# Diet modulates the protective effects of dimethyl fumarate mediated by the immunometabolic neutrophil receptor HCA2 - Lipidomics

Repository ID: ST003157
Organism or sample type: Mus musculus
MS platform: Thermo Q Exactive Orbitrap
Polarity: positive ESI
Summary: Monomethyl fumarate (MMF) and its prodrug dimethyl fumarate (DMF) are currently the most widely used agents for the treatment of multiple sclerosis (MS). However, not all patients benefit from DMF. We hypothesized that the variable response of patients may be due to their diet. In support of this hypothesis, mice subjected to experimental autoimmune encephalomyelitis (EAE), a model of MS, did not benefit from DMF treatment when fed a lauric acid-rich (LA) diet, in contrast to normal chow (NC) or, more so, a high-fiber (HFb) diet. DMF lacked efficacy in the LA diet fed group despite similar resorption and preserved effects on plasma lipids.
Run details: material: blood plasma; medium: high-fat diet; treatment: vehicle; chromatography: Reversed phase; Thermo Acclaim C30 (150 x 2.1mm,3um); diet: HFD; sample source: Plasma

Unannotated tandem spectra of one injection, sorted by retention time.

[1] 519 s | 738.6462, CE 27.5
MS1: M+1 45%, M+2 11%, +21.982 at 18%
strong (>30%): 184.074
weak (<5%): 86.097

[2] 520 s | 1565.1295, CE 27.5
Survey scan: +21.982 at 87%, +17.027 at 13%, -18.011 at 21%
strong (>30%): 184.074
medium (5-30%): 185.077 576.560 577.567
weak (<5%): 146.982 578.565 701.559 833.610 988.318 1112.893

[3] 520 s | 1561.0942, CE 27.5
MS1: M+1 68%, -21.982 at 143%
strong (>30%): 146.982 184.074 571.475 577.565 645.488 646.494 695.471 701.560 770.486
medium (5-30%): 370.526 402.925 405.773 572.471 645.583 754.540 760.648 761.626 1278.914

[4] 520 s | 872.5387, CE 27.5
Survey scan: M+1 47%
strong (>30%): 86.097 91.950 146.982 621.488
medium (5-30%): 150.179 266.880 374.108 449.710 599.511 745.479 770.107 794.783 804.540

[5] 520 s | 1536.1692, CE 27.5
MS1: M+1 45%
strong (>30%): 184.074
medium (5-30%): 146.982 185.077 448.185 571.469 577.564 621.483 745.470 754.532 828.377
weak (<5%): 108.109 108.293 176.129 184.257 198.091 220.115

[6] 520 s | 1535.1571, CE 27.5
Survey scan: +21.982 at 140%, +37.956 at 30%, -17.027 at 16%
strong (>30%): 184.074
medium (5-30%): 135.921 146.982 346.979 449.573 577.566 578.571 646.493 701.548 911.561 1033.583
weak (<5%): 156.371 237.427

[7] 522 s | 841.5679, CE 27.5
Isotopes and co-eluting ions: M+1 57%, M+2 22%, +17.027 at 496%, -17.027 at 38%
strong (>30%): 89.060 91.951 184.074
medium (5-30%): 97.122 152.900 246.905 284.345 293.211 326.163 566.625

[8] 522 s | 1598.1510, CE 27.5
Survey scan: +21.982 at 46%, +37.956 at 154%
strong (>30%): 146.982 184.074
medium (5-30%): 129.486 132.710 135.047 146.758 153.687 176.204 259.278 303.710 495.926 499.962 542.494 577.562 621.481 645.486 701.570

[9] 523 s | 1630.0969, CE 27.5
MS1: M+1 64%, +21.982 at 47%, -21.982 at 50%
strong (>30%): 184.074 621.492
medium (5-30%): 125.535 135.173 135.352 137.078 141.047 146.982 148.965 156.742 184.781 285.026 421.225 622.487 746.494 761.093 1083.580 1236.445

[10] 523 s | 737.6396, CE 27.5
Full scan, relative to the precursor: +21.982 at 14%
strong (>30%): 184.074
weak (<5%): 86.097

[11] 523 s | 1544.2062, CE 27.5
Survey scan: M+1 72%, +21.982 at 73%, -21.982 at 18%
strong (>30%): 184.074 577.566 578.570 701.555 702.564
medium (5-30%): 146.981 453.325 579.574 621.491 622.495 703.558 745.470 746.497 760.626 761.635 1262.985
weak (<5%): 225.052 271.030

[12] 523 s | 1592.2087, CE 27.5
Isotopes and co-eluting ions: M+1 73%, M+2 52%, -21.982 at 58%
strong (>30%): 184.074
medium (5-30%): 125.000 146.982 185.077 198.090 204.112 267.579 421.792 450.427 538.839 577.567 621.494 622.494 671.501 701.558 760.629 804.551 1153.190

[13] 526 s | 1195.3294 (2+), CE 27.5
strong (>30%): 621.487 622.491 745.481 804.553
medium (5-30%): 599.505 746.484 805.558
weak (<5%): 313.274 489.241

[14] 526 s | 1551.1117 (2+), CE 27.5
strong (>30%): 621.487 622.492 745.482 754.535 804.553
medium (5-30%): 379.263 396.913 468.397 526.331 571.470 715.721 731.104 746.480 755.542 782.573 805.549 1500.330 2917.460

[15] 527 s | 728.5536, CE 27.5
strong (>30%): 184.074
weak (<5%): 91.953 493.447

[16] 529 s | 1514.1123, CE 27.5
strong (>30%): 184.074

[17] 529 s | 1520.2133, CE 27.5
strong (>30%): 184.074

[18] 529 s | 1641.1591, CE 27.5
strong (>30%): 184.074
medium (5-30%): 619.767 991.066 1260.544 1581.670
weak (<5%): 205.547 254.544 577.761

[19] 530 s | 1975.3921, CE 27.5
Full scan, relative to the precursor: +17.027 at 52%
strong (>30%): 184.074 198.089 478.330 526.330 820.525
medium (5-30%): 479.336 527.337 594.940 599.507 673.928 761.443 801.547 802.049 802.550 920.790 1124.771 1192.833 1193.332

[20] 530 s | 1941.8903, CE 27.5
strong (>30%): 184.074
medium (5-30%): 146.982 621.485 622.497 745.483 804.560 1170.085
weak (<5%): 185.078 198.088 300.125 307.242 424.839 571.476

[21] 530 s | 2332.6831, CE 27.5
strong (>30%): 184.074
medium (5-30%): 621.487 622.493 745.484 804.554 860.124 1173.992 1257.449 1997.227
weak (<5%): 183.458 193.886 198.090 246.901 254.911 399.282

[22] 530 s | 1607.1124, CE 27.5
strong (>30%): 184.074
medium (5-30%): 185.078 364.726 420.560 593.532 935.549 1037.940 1432.681
weak (<5%): 125.000 156.871

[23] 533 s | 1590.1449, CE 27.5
strong (>30%): 184.074
weak (<5%): 125.000 185.077

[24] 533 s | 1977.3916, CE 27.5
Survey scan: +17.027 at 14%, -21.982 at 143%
strong (>30%): 621.487 745.480 804.553
medium (5-30%): 146.982 184.074 198.089 313.275 599.503 622.490 746.486 805.560
weak (<5%): 478.330 1680.154

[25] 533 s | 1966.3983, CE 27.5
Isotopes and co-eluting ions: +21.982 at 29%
strong (>30%): 184.074 621.488
medium (5-30%): 146.982 198.089 622.489 745.481 746.486 804.552 805.558
weak (<5%): 313.275 599.509 782.576

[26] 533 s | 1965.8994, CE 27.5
strong (>30%): 184.074 621.487
medium (5-30%): 146.982 198.090 597.492 622.490 745.479 746.480 804.554 805.558
weak (<5%): 313.275 585.568 620.560 782.565 1596.936

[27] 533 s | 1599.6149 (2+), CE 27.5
strong (>30%): 621.487 647.503 745.480 804.555
medium (5-30%): 313.275 489.237 493.792 572.463 599.507 622.492 632.745 648.517 746.490 771.493 805.562 830.568 3157.449
weak (<5%): 625.503

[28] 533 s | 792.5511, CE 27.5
strong (>30%): 184.074
weak (<5%): 86.097

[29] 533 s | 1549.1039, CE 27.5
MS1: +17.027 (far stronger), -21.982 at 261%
strong (>30%): 184.074
medium (5-30%): 185.078 621.484 622.489 1002.777 1535.045
weak (<5%): 138.228 146.982 229.830 247.107 260.514 279.311 285.716

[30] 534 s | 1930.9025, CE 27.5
strong (>30%): 184.074
medium (5-30%): 218.911 538.801 878.637
weak (<5%): 137.080 150.274 180.453 274.375 610.394

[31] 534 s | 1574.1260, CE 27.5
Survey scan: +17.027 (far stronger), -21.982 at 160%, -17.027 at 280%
strong (>30%): 184.074
medium (5-30%): 621.487 648.508 745.485
weak (<5%): 185.077 249.101 370.481 500.909 1007.400

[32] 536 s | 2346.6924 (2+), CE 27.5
strong (>30%): 782.570
medium (5-30%): 460.850 484.208 621.489 622.487 647.491 745.487 746.485 783.578 796.589 804.560 805.561 806.555 1121.194 1540.574 1564.125

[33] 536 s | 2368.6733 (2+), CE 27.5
strong (>30%): 621.487 745.480 804.554
medium (5-30%): 599.510 622.489 647.507 746.487 782.577 805.557 1586.118
weak (<5%): 489.243 635.185 783.581 830.564 1587.093 1786.312 2597.873

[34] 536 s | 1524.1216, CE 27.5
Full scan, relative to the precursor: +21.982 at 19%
strong (>30%): 184.074
medium (5-30%): 185.078
weak (<5%): 125.000

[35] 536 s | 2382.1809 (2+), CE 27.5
strong (>30%): 621.487 745.479 804.554
medium (5-30%): 599.507 622.490 647.501 648.508 746.483 771.499 772.501 782.574 805.556 806.562 830.568 831.576 1586.117
weak (<5%): 747.485 1612.146

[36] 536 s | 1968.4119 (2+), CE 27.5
strong (>30%): 621.487 622.488 745.477 782.570 804.554 805.557
medium (5-30%): 597.492 599.508 647.507 746.483 747.488 780.555 783.575 784.586 808.587 830.572 831.569 1564.136

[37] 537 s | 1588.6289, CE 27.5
strong (>30%): 184.074 621.487
medium (5-30%): 146.982 198.090 622.491 623.493 647.502 745.480 746.483 804.552 805.556
weak (<5%): 125.000 526.329 597.491 747.485 771.492 806.560

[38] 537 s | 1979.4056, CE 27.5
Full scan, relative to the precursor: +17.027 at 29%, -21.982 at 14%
strong (>30%): 184.074 621.487 622.490 745.479 804.554
medium (5-30%): 146.982 198.089 597.488 599.506 623.496 647.503 648.508 746.483 771.500 805.555 830.571
weak (<5%): 313.272 782.567

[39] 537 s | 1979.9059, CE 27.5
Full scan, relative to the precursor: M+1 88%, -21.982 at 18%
strong (>30%): 184.074 621.487
medium (5-30%): 146.982 198.090 597.489 622.491 623.496 647.504 648.504 745.480 746.479 771.500 804.555 805.557 830.571
weak (<5%): 599.506 721.484 782.576

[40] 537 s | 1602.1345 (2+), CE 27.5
strong (>30%): 621.487 622.492 647.504 648.510 745.480 746.480 771.494 782.567 804.552 805.557 808.585 830.569 831.574
medium (5-30%): 526.333 772.502 783.576 809.590 1602.134

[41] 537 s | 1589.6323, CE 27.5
strong (>30%): 184.074

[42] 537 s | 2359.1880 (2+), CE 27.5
strong (>30%): 621.487 622.489 745.481 780.550 782.569 804.555 805.556 830.568
medium (5-30%): 597.490 647.505 721.485 746.489 771.487 781.561 806.559 808.591 831.579 2996.813

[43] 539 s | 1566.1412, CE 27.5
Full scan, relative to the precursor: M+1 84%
strong (>30%): 184.074
weak (<5%): 125.000

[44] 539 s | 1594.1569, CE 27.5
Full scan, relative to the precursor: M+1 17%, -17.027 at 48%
strong (>30%): 184.074
medium (5-30%): 185.078 186.079

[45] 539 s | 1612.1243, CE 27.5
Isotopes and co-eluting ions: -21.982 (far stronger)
strong (>30%): 621.489 647.504 771.494
medium (5-30%): 131.568 146.982 184.073 198.090 507.576 507.650 564.252 597.470 745.481 759.529 781.430 804.559 830.570 1541.162 1598.218

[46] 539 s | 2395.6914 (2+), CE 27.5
strong (>30%): 597.496 621.487 647.506 721.485 771.495 804.557 830.573 1501.620 2948.045
medium (5-30%): 520.178 563.185 631.167

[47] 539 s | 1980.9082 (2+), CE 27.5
strong (>30%): 597.486 621.486 647.503 648.508 721.481 745.479 771.502 772.503 780.551 781.558 804.556 805.558 830.568 831.572
medium (5-30%): 598.493 622.492 722.481 832.581

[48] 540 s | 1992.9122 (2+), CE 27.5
strong (>30%): 597.490 621.489 647.505 721.478 771.504 772.501 780.558 781.559 804.567 830.572 831.571 1573.042 1915.070 2711.021
medium (5-30%): 648.508 1095.085

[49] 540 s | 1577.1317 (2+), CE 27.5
strong (>30%): 597.490 621.488 647.508 648.503 721.483 722.489 746.490 758.567 771.505 780.555 781.562 805.563 830.562 1537.240 2113.907
medium (5-30%): 263.115 508.514 598.490

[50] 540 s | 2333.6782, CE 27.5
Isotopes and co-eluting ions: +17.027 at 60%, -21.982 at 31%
strong (>30%): 184.074 597.486 621.487 647.502 721.478 780.554
medium (5-30%): 198.089 575.502 598.493 622.493 722.485 745.482 746.486 771.500 781.558 804.558 805.564 830.572

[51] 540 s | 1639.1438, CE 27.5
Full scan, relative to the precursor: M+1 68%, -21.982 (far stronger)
strong (>30%): 146.982 152.796 168.376 184.075 198.006 204.350 221.983 231.381 518.221 647.506
medium (5-30%): 118.983

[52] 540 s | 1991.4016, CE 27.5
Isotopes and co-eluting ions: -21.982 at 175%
strong (>30%): 140.482 155.196 184.074 236.599 443.623 528.360 712.190

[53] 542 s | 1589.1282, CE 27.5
strong (>30%): 146.981 184.074 597.488 647.508 648.510
medium (5-30%): 154.863 161.230 198.089 279.622 324.599 348.236 721.484 722.485 780.554 831.580 1076.880 1556.594

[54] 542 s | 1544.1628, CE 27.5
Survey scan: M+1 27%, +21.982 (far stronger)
strong (>30%): 184.074
medium (5-30%): 185.077 198.089 502.330
weak (<5%): 125.000 186.078 478.331 503.334

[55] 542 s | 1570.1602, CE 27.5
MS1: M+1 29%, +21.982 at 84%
strong (>30%): 184.074
medium (5-30%): 185.077 186.078
weak (<5%): 125.000

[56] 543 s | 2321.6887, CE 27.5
strong (>30%): 184.074 597.486 721.480 780.551
medium (5-30%): 198.090 198.163 355.447 552.627 575.507 598.491 620.637 621.484 647.503 694.360 722.484 781.560 830.572 1167.582

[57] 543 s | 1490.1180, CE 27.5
strong (>30%): 184.074
weak (<5%): 125.000 185.077 507.596

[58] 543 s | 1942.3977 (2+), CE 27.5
strong (>30%): 597.486 721.477 780.553
medium (5-30%): 304.936 352.060 428.185 607.008 624.861 647.505 684.586 771.506 781.557 830.576 1517.126 1807.127

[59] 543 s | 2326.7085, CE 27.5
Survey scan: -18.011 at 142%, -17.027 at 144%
strong (>30%): 184.074
medium (5-30%): 185.078
weak (<5%): 758.577 759.579

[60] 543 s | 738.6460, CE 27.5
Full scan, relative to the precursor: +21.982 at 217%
strong (>30%): 184.074
medium (5-30%): 91.951
weak (<5%): 86.097
